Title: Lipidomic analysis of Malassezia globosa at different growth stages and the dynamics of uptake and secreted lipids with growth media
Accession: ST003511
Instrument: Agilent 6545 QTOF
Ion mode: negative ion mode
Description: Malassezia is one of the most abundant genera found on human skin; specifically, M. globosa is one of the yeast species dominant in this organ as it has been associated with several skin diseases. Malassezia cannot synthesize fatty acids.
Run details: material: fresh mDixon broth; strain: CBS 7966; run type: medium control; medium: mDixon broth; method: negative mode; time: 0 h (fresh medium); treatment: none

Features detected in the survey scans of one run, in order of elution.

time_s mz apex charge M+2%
57 373.242 1.7e3 - -
57 223.798 1.5e3 - -
57 197.118 1.7e3 - -
57 353.234 1.1e3 - -
57 221.800 1.1e3 - -
58 339.255 1.5e3 - -
58 426.266 2.4e3 1 -
58 484.285 1.2e3 - -
58 225.795 1.2e3 - -
58 230.149 1.2e3 - -
58 345.229 1.2e3 - -
59 536.322 2.2e3 - -
59 197.155 2.1e3 - -
59 905.606 1.7e3 1 -
59 351.219 1.3e3 - -
59 474.288 1.1e3 - -
59 1390.900 1.1e3 1 -
59 357.207 1.1e3 - -
59 479.266 3.1e3 1 -
59 433.261 2.4e3 - -
59 463.307 1.5e3 - -
59 774.501 3.2e3 - -
59 563.304 1.5e3 - -
59 923.615 1.2e3 - -
59 157.016 1.1e3 - -
60 895.606 2.4e3 - -
60 896.609 2.3e3 - -
60 492.335 1.4e3 - -
60 381.233 1.1e3 - -
60 204.017 1.9e3 - -
60 877.567 1.9e3 1 -
60 132.013 1.8e3 - -
60 307.192 1.5e3 - -
60 390.215 1.3e3 - -
60 520.276 1.3e3 - -
60 539.298 1.3e3 - -
60 1261.773 1.3e3 1 -
61 836.537 3.1e3 - -
61 293.179 3.0e3 1 -
61 855.545 2.7e3 - -
61 519.259 2.3e3 - -
61 1225.796 2.3e3 1 35
61 139.007 2.2e3 - -
61 731.458 2.2e3 1 -
61 717.442 1.9e3 1 -
61 593.277 1.8e3 1 34
61 309.175 1.8e3 - -
61 297.154 1.7e3 - -
61 423.276 1.6e3 - -
61 849.493 1.6e3 1 -
61 353.201 1.4e3 - -
61 477.269 1.4e3 1 -
61 745.474 1.4e3 - -
61 521.272 1.4e3 1 -
61 569.277 1.3e3 - -
61 852.564 1.2e3 1 -
61 564.268 1.1e3 - -
61 397.227 1.0e3 - -
61 565.267 2.0e3 1 -
61 421.229 1.6e3 - -
61 592.279 1.6e3 - -
61 473.254 1.5e3 - -
61 746.471 1.3e3 - -
61 130.997 1.2e3 - -
61 1255.755 1.1e3 1 -
61 829.546 1.1e3 1 -
61 547.273 1.1e3 - -
61 876.562 2.6e3 - -
61 133.009 1.9e3 - -
61 357.230 1.5e3 - -
62 880.577 2.7e3 1 -
62 546.206 2.6e3 - -
62 548.205 2.0e3 1 -
62 724.485 1.2e3 - -
62 714.465 2.6e3 1 18
62 548.233 2.0e3 1 -
62 742.496 1.6e3 1 -
63 491.319 2.4e3 - -
63 561.322 1.9e3 - -
63 535.324 1.4e3 - -
63 935.578 1.3e3 - -
63 1368.915 2.5e3 1 38
63 1384.887 1.9e3 1 64
63 534.307 1.8e3 - -
63 904.614 1.7e3 - -
63 535.320 1.4e3 - -
63 475.309 1.1e3 - -
63 544.309 1.0e3 - -
63 923.617 2.0e3 1 -
63 408.284 1.8e3 - -
63 786.521 1.1e3 - -
64 536.322 3.2e3 1 -
64 474.302 2.0e3 - -
64 1390.901 1.4e3 1 55
64 516.295 1.3e3 - -
64 243.161 2.8e3 1 -
64 325.203 1.9e3 - -
64 428.282 1.2e3 - -
64 223.134 1.1e3 - -
65 533.287 1.2e3 - -
65 255.161 2.1e3 - -
65 518.350 1.6e3 1 -
65 355.231 1.1e3 1 -
66 209.155 3.2e3 - -
66 125.900 2.6e3 - -
66 223.798 1.6e3 - -
66 211.134 1.2e3 - -
66 146.908 1.1e3 - -
67 363.255 2.2e3 1 -
67 466.319 2.0e3 - -
67 527.324 1.2e3 1 -
68 169.833 1.4e3 - -
68 255.233 1.1e3 - -
68 982.990 2.0e3 - -
68 393.264 1.8e3 1 -
68 116.025 1.8e3 - -
69 146.965 1.1e3 - -
69 389.271 1.7e3 - -
69 267.161 1.6e3 - -
69 203.016 1.4e3 - -
70 170.833 1.9e3 - -
70 867.529 1.2e3 - -
70 450.288 1.7e3 - -
70 469.238 1.2e3 - -
70 841.547 1.7e3 1 -
70 359.281 1.5e3 - -
70 441.243 1.5e3 1 38
70 525.289 1.1e3 - -
70 468.262 1.0e3 - -
71 498.272 2.2e3 1 -
71 869.544 1.9e3 1 -
71 168.836 1.6e3 - -
71 471.253 3.2e3 1 39
71 109.041 1.8e3 - -
71 331.193 1.7e3 - -
71 407.246 1.4e3 - -
71 167.836 1.3e3 - -
72 107.025 1.4e3 - -
72 202.020 1.2e3 - -
72 526.291 1.0e3 - -
72 430.297 2.4e3 - -
72 467.304 1.2e3 - -
72 172.830 1.5e3 - -
72 130.042 1.1e3 - -
73 449.292 1.6e3 - -
73 223.134 1.3e3 - -
73 335.225 1.3e3 - -
73 827.568 1.2e3 1 -
73 361.239 2.2e3 - -
73 311.187 1.7e3 - -
73 257.176 2.8e3 - -
73 131.014 2.3e3 - -
73 839.588 1.3e3 - -
73 534.345 1.3e3 - -
73 351.219 1.0e3 - -
74 747.490 3.3e3 1 -
74 139.007 3.0e3 - -
74 497.294 3.0e3 - -
74 133.009 2.4e3 - -
74 326.189 2.4e3 - -
74 595.294 2.1e3 - -
74 421.228 2.0e3 - -
74 547.296 1.8e3 - -
74 104.998 1.7e3 - -
74 337.206 1.6e3 1 -
74 353.202 1.4e3 - -
74 350.235 1.2e3 - -
74 873.612 3.1e3 1 22
74 853.525 2.6e3 1 -
74 521.293 2.6e3 - -
74 1233.849 2.2e3 - -
74 495.296 2.1e3 - -
74 489.263 1.1e3 - -
74 1271.833 1.1e3 - -
74 480.285 1.1e3 - -
74 549.289 1.3e3 - -
75 545.290 3.0e3 1 -
75 858.579 2.5e3 - -
75 487.267 2.1e3 - -
75 809.317 1.7e3 1 -
75 809.157 1.4e3 - -
75 541.281 1.4e3 - -
75 404.322 1.4e3 - -
75 527.287 1.3e3 - -
75 863.549 1.1e3 - -
75 505.253 3.1e3 1 -
75 1261.804 3.0e3 1 39
75 877.490 2.4e3 1 -
75 404.282 1.7e3 - -
75 571.292 1.5e3 1 -
75 809.400 1.4e3 1 -
75 809.435 1.1e3 - -
75 883.559 1.1e3 - -
75 567.283 2.7e3 1 -
75 701.467 2.4e3 1 -
75 823.556 2.3e3 1 -
75 496.298 1.5e3 - -
75 594.297 1.3e3 - -
75 548.210 1.1e3 - -
75 810.355 1.1e3 - -
76 721.528 2.0e3 1 -
76 1328.283 1.3e3 1 -
76 498.296 1.2e3 1 -
76 523.288 2.3e3 1 -
76 813.553 2.2e3 1 -
76 514.284 2.1e3 - -
76 309.175 2.1e3 - -
76 475.269 1.6e3 - -
76 566.288 1.5e3 - -
76 879.491 1.4e3 - -
76 513.287 1.3e3 - -
76 297.154 1.3e3 - -
76 705.443 1.1e3 - -
76 265.149 3.0e3 - -
76 463.327 2.9e3 - -
76 479.284 2.7e3 - -
76 522.287 1.8e3 - -
76 1230.846 1.6e3 - -
76 769.528 1.4e3 - -
76 569.293 1.3e3 - -
76 331.250 1.2e3 - -
77 490.319 2.9e3 1 -
77 734.477 2.5e3 - -
77 450.293 2.5e3 - -
77 537.291 1.7e3 1 -
77 521.294 1.7e3 - -
77 1267.822 1.6e3 1 -
77 493.281 1.4e3 - -
77 381.233 1.4e3 - -
77 383.244 1.3e3 - -
77 131.014 2.6e3 - -
77 512.280 2.1e3 - -
77 361.239 2.1e3 - -
77 132.013 2.0e3 - -
77 478.287 1.1e3 - -
77 407.907 1.1e3 - -
77 387.255 1.1e3 - -
77 157.015 1.0e3 - -
77 389.271 2.2e3 1 -
77 590.296 1.8e3 1 -
77 910.586 1.2e3 - -
77 1319.877 1.1e3 - -
77 1693.074 1.0e3 1 -
78 205.014 2.4e3 - -
78 906.572 1.5e3 - -
78 178.018 1.1e3 - -
78 802.495 1.0e3 - -
78 204.017 2.3e3 - -
78 179.014 1.2e3 - -
78 201.150 1.1e3 - -
78 130.017 1.6e3 - -
79 337.240 2.3e3 - -
79 293.213 2.8e3 1 -
79 171.103 1.4e3 - -
80 170.833 1.9e3 - -
80 174.828 1.3e3 - -
80 211.135 1.1e3 - -
80 213.150 1.3e3 - -
80 355.232 1.3e3 - -
80 221.800 1.2e3 - -
81 314.242 1.9e3 - -
81 169.834 1.3e3 - -
81 476.337 2.6e3 1 -
82 287.224 2.9e3 1 -
82 119.026 1.2e3 - -
82 797.560 1.1e3 - -
82 447.313 2.7e3 - -
82 840.602 2.0e3 - -
82 433.277 1.9e3 - -
82 924.640 1.6e3 - -
82 923.638 1.5e3 - -
82 595.153 1.1e3 - -
82 758.506 2.1e3 1 -
82 519.331 1.2e3 - -
83 520.328 2.3e3 1 28
83 887.615 2.3e3 1 -
83 468.290 2.2e3 1 56
83 772.522 1.6e3 1 -
83 572.327 1.5e3 1 -
83 475.323 1.5e3 - -
83 530.211 1.3e3 - -
83 744.490 2.1e3 - -
83 239.130 2.0e3 - -
83 841.604 1.3e3 - -
83 337.206 1.1e3 - -
83 339.219 1.1e3 - -
83 481.281 1.1e3 - -
83 307.192 1.1e3 - -
83 109.041 2.2e3 - -
83 195.140 1.2e3 - -
84 517.291 1.3e3 - -
84 434.297 1.2e3 - -
84 800.577 1.1e3 - -
84 783.579 2.8e3 1 22
84 479.339 2.0e3 - -
84 427.263 1.8e3 1 41
84 285.207 1.1e3 - -
85 799.573 1.7e3 - -
85 459.205 1.4e3 - -
85 355.230 1.1e3 - -
85 479.302 1.9e3 - -
85 174.956 1.1e3 - -
86 155.874 1.6e3 - -
87 509.278 2.1e3 1 -
87 426.266 1.1e3 - -
87 271.192 1.4e3 - -
87 490.356 1.1e3 1 -
88 779.548 1.7e3 1 -
88 249.150 1.6e3 - -
88 283.192 1.1e3 - -
88 436.307 2.5e3 1 -
88 465.287 1.4e3 - -
88 327.218 1.1e3 - -
89 170.833 2.6e3 - -
89 223.798 1.7e3 - -
89 363.255 1.6e3 1 -
91 157.871 1.3e3 - -
92 131.014 2.2e3 - -
92 390.274 2.2e3 - -
92 107.025 1.9e3 - -
92 583.280 1.1e3 - -
92 122.036 1.0e3 - -
92 139.007 3.1e3 - -
92 769.491 2.9e3 1 26
92 843.564 2.2e3 1 -
92 337.206 1.8e3 - -
92 950.599 1.8e3 - -
92 309.175 1.7e3 - -
92 309.208 1.4e3 - -
92 1186.150 1.2e3 1 -
92 528.313 1.1e3 - -
93 523.291 2.5e3 - -
93 555.329 2.5e3 1 -
93 825.554 2.2e3 1 29
93 551.284 2.1e3 1 39
93 525.289 1.9e3 - -
93 478.287 1.7e3 - -
93 515.261 1.4e3 - -
93 896.556 1.4e3 - -
93 353.201 1.3e3 - -
93 381.232 1.2e3 - -
93 548.291 1.2e3 - -
93 325.203 1.1e3 - -
93 818.527 1.1e3 - -
93 775.484 3.3e3 1 25
93 293.179 3.2e3 - -
93 297.154 2.8e3 - -
93 520.293 2.4e3 1 69
93 733.437 2.0e3 - -
93 339.236 1.9e3 1 -
93 747.507 1.7e3 1 -
93 575.290 1.7e3 1 64
93 535.173 1.6e3 - -
93 335.223 1.5e3 - -
93 606.327 1.5e3 - -
93 533.174 1.4e3 - -
93 571.289 1.2e3 - -
93 570.292 1.1e3 - -
93 542.280 1.1e3 - -
93 1345.788 1.1e3 1 -
93 421.228 2.6e3 - -
93 909.514 2.0e3 1 -
93 271.193 1.3e3 - -
93 387.255 1.3e3 1 -
93 287.224 1.1e3 - -
93 449.327 1.1e3 - -
94 598.116 1.3e3 - -
94 507.279 1.1e3 - -
94 524.293 1.4e3 - -
94 596.117 1.4e3 - -
94 130.017 1.8e3 - -
94 503.264 1.6e3 - -
94 355.232 1.4e3 - -
95 172.830 2.3e3 - -
96 378.274 1.3e3 - -
97 116.025 1.7e3 - -
97 399.870 1.2e3 - -
97 174.828 1.4e3 - -
97 495.297 1.2e3 - -
97 123.902 3.2e3 - -
98 447.313 3.1e3 1 -
98 177.017 1.1e3 - -
98 220.027 1.1e3 - -
98 337.239 1.3e3 1 -
100 449.328 2.4e3 - -
100 511.330 1.3e3 1 -
100 450.330 1.4e3 - -
101 169.834 1.7e3 - -
102 202.019 1.1e3 - -
103 168.836 1.7e3 - -
103 982.990 2.6e3 - -
103 203.017 1.4e3 - -
103 504.372 1.3e3 - -
103 1055.866 1.0e3 - -
104 377.270 1.5e3 - -
104 369.266 1.1e3 - -
105 419.281 2.0e3 1 -
105 433.278 1.2e3 - -
105 465.287 3.1e3 1 -
105 356.282 1.5e3 - -
